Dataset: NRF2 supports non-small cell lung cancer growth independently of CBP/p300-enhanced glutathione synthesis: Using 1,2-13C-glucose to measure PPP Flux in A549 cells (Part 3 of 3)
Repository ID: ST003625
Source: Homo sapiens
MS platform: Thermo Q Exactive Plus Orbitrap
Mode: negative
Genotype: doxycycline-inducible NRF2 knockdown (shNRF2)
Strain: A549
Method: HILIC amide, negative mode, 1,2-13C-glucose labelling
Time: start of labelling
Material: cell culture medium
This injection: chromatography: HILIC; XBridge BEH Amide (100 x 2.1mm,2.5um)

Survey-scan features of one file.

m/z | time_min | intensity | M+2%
272.883 | 3.34 | 4.9e5 | -
95.951 | 3.34 | 3.1e5 | -
112.954 | 3.34 | 2.8e5 | -
391.908 | 3.34 | 1.1e5 | -
95.980 | 3.34 | 8.0e4 | -
236.953 | 3.35 | 5.5e5 | -
141.010 | 3.35 | 1.1e5 | -
116.971 | 3.35 | 9.8e4 | -
60.019 | 3.35 | 2.3e5 | -
187.009 | 3.35 | 1.5e5 | -
60.001 | 3.35 | 1.5e5 | -
170.990 | 3.35 | 1.3e5 | -
121.040 | 3.36 | 6.0e5 | -
116.933 | 3.36 | 2.4e5 | -
121.029 | 3.37 | 4.9e5 | -
310.902 | 3.37 | 1.1e5 | -
416.065 | 3.37 | 8.8e4 | -
89.023 | 3.37 | 1.4e6 | -
187.097 | 3.37 | 5.7e5 | -
125.898 | 3.38 | 1.9e5 | -
141.011 | 3.38 | 1.1e5 | -
119.016 | 3.38 | 1.5e6 | -
216.532 | 3.38 | 8.8e4 | -
89.023 | 3.39 | 1.3e6 | -
195.905 | 3.39 | 4.0e5 | -
169.874 | 3.39 | 1.1e5 | -
169.877 | 3.39 | 3.8e5 | -
273.883 | 3.39 | 1.2e5 | -
312.023 | 3.39 | 1.2e5 | -
121.040 | 3.40 | 7.8e5 | -
434.071 | 3.40 | 9.5e4 | -
148.906 | 3.40 | 9.2e4 | -
148.043 | 3.40 | 3.0e5 | -
140.963 | 3.40 | 8.9e4 | -
314.930 | 3.41 | 2.7e5 | -
216.994 | 3.41 | 9.6e4 | -
116.931 | 3.41 | 2.5e5 | -
311.020 | 3.42 | 5.9e5 | -
408.068 | 3.42 | 1.1e5 | -
162.939 | 3.42 | 7.4e4 | -
